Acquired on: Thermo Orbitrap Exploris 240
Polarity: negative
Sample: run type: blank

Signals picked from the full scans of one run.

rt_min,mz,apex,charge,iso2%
2.40,566.552,5.5e4,-,-
2.40,90.028,4.5e4,-,-
2.40,323.221,4.5e4,-,-
2.40,244.965,4.5e4,-,-
2.40,185.082,3.6e4,-,-
2.42,641.091,9.9e4,-,-
2.42,384.311,9.6e4,-,-
2.42,243.196,9.2e4,-,-
2.42,195.139,7.5e4,-,-
2.42,519.391,7.5e4,-,-
2.42,185.118,5.0e4,-,-
2.42,177.092,4.8e4,-,-
2.42,167.837,4.7e4,-,-
2.42,222.103,4.6e4,-,-
2.42,285.244,4.3e4,-,-
2.42,169.087,4.0e4,-,-
2.43,270.244,5.9e4,-,-
2.43,155.874,5.3e4,-,-
2.43,98.025,4.5e4,-,-
2.45,294.161,9.9e4,-,-
2.45,145.051,9.5e4,-,-
2.45,391.119,8.5e4,-,-
2.45,285.171,5.3e4,-,-
2.45,265.218,4.7e4,-,-
2.45,130.944,4.6e4,-,-
2.45,162.020,3.7e4,-,-
2.45,246.898,2.6e4,-,-
2.46,281.140,9.2e4,-,-
2.46,418.138,5.9e4,-,-
2.46,226.145,5.4e4,-,-
2.46,128.072,3.5e4,-,-
2.46,285.134,2.7e4,-,-
2.46,128.035,2.6e4,-,-
2.46,434.308,2.5e4,-,-
2.48,225.186,3.9e4,-,-
2.48,333.156,3.5e4,-,-
2.48,308.187,3.4e4,-,-
2.48,165.021,3.2e4,-,-
2.48,195.103,3.2e4,-,-
2.48,139.897,2.8e4,-,-
2.48,301.006,2.5e4,-,-
2.48,391.287,2.2e4,-,-
2.48,242.140,2.0e4,-,-
2.48,170.082,2.0e4,-,-
2.48,218.986,1.8e4,-,-
2.50,155.071,9.7e4,-,-
2.50,283.228,6.9e4,-,-
2.50,242.966,6.1e4,-,-
2.50,81.046,4.8e4,-,-
2.50,257.212,3.2e4,-,-
2.50,236.953,2.7e4,-,-
2.50,221.031,2.7e4,-,-
2.50,303.049,2.5e4,-,-
2.50,179.056,2.4e4,-,-
2.50,217.003,2.4e4,-,-
2.50,156.955,1.8e4,-,-
2.51,429.191,5.6e4,-,-
2.51,148.907,5.4e4,-,-
2.51,271.888,4.2e4,-,-
2.51,138.020,2.4e4,-,-
2.51,287.150,2.3e4,-,-
2.53,130.931,9.4e4,-,-
2.53,312.731,7.9e4,-,-
2.53,240.875,7.4e4,-,-
2.53,207.865,6.5e4,-,-
2.53,314.729,5.7e4,-,-
2.53,181.051,5.6e4,-,-
2.53,310.733,4.0e4,-,-
2.53,269.889,3.4e4,-,-
2.53,194.888,3.2e4,-,-
2.53,192.889,3.2e4,-,-
2.53,132.929,3.1e4,-,-
2.53,235.841,2.8e4,-,-
2.53,211.170,2.8e4,-,-
2.53,169.850,2.6e4,-,-
2.53,316.727,2.0e4,-,-
2.53,267.124,1.9e4,-,-
2.53,258.969,1.8e4,-,-
2.53,237.839,1.8e4,-,-
2.53,322.950,1.7e4,-,-
2.55,241.039,9.2e4,-,-
2.55,105.955,8.3e4,-,-
2.55,303.766,4.5e4,-,-
2.55,431.355,4.5e4,-,-
2.55,294.800,3.4e4,-,-
2.55,301.768,2.8e4,-,-
2.55,305.764,2.7e4,-,-
2.55,401.663,2.5e4,-,-
2.55,292.802,2.4e4,-,-
2.55,239.092,1.9e4,-,-
2.55,505.208,1.8e4,-,-
2.55,238.093,1.8e4,-,-
2.55,315.809,1.7e4,-,-
2.55,171.958,1.6e4,-,-
2.55,197.994,1.5e4,-,-
2.55,296.798,1.5e4,-,-
2.57,82.954,6.4e4,-,-
2.57,236.105,5.0e4,-,-
2.57,137.024,3.8e4,-,-
2.57,218.976,3.4e4,-,-
2.57,300.026,3.1e4,-,-
2.57,191.092,3.1e4,-,-
2.57,301.024,3.0e4,-,-
2.57,313.811,2.0e4,-,-
2.57,340.923,2.0e4,-,-
2.57,220.936,1.8e4,-,-
2.59,148.084,9.2e4,-,-
2.59,149.082,5.6e4,-,-
2.59,258.921,3.8e4,-,-
2.59,209.082,3.2e4,-,-
2.59,309.156,2.6e4,-,-
2.59,294.172,2.5e4,-,-
2.59,99.009,2.3e4,-,-
2.59,311.223,1.6e4,-,-
2.59,322.886,1.6e4,-,-
2.59,155.947,1.4e4,-,-
2.59,275.936,1.4e4,-,-
2.59,192.911,1.3e4,-,-
2.59,198.991,8.7e3,-,-
2.59,146.025,8.5e3,-,-
2.61,276.932,6.5e4,-,-
2.61,232.925,5.7e4,-,-
2.61,234.932,5.0e4,-,-
2.61,298.914,4.5e4,-,-
2.61,181.087,4.4e4,-,-
2.61,195.906,3.9e4,-,-
2.61,174.955,3.4e4,-,-
2.61,300.904,3.4e4,-,-
2.61,138.942,3.2e4,-,-
2.61,272.883,2.9e4,-,-
2.61,358.879,2.8e4,-,-
2.61,198.865,1.9e4,-,-
2.61,280.903,1.9e4,-,-
2.61,294.765,1.9e4,-,-
2.61,88.040,1.5e4,-,-
2.61,188.966,1.5e4,-,-
2.61,117.929,1.4e4,-,-
2.61,276.943,1.3e4,-,-
2.61,297.917,1.2e4,-,-
2.61,310.902,1.1e4,-,-
2.61,244.961,9.8e3,-,-
2.61,185.868,9.2e3,-,-
2.61,458.839,8.1e3,-,-
2.61,233.925,7.2e3,-,-
2.63,105.936,8.8e4,-,-
2.63,166.984,5.7e4,-,-
2.63,107.934,3.9e4,-,-
2.63,336.899,3.6e4,-,-
2.63,241.181,2.6e4,-,-
2.63,143.916,2.2e4,-,-
2.63,169.123,1.7e4,-,-
2.63,283.192,1.4e4,-,-
2.63,296.763,1.2e4,-,-
2.63,380.861,9.2e3,-,-
2.63,187.866,8.6e3,-,-
2.63,256.914,7.8e3,-,-
2.66,313.239,3.7e4,-,-
2.66,235.954,3.6e4,-,-
2.66,207.945,2.1e4,-,-
2.66,101.981,2.0e4,-,-
2.66,227.165,1.8e4,-,-
2.66,273.917,1.4e4,-,-
2.66,292.767,1.1e4,-,-
2.66,313.931,1.1e4,-,-
2.66,96.935,9.9e3,-,-
2.66,278.001,9.3e3,-,-
2.66,195.939,8.5e3,-,-
2.66,406.868,6.0e3,-,-
2.66,224.093,5.7e3,-,-
2.68,209.155,4.9e4,-,-
2.68,285.207,2.9e4,-,-
2.68,213.150,2.2e4,-,-
2.68,315.254,2.1e4,-,-
2.71,183.926,9.7e3,-,-
2.71,242.103,8.9e3,-,-
2.71,133.087,7.5e3,-,-
2.73,222.915,1.6e4,-,-
2.73,89.941,1.5e4,-,-
2.73,242.176,1.2e4,-,-
2.73,268.130,4.5e3,-,-
2.75,197.959,1.9e4,-,-
2.75,90.971,1.5e4,-,-
2.75,262.908,8.3e3,-,-
2.75,328.880,7.3e3,-,-
2.75,199.958,6.9e3,-,-
2.75,186.974,6.3e3,-,-
2.75,140.966,5.0e3,-,-
2.75,288.888,4.1e3,-,-
2.75,215.916,3.8e3,-,-
2.75,335.172,3.4e3,-,-
2.78,174.992,2.4e4,-,-
2.78,159.015,2.2e4,-,-
2.78,217.003,1.4e4,-,-
2.78,227.005,1.1e4,-,-
2.78,188.914,8.5e3,-,-
2.78,219.124,6.8e3,-,-
2.78,335.081,6.2e3,-,-
2.78,304.918,6.1e3,-,-
2.78,148.950,5.0e3,-,-
2.78,327.810,4.6e3,-,-
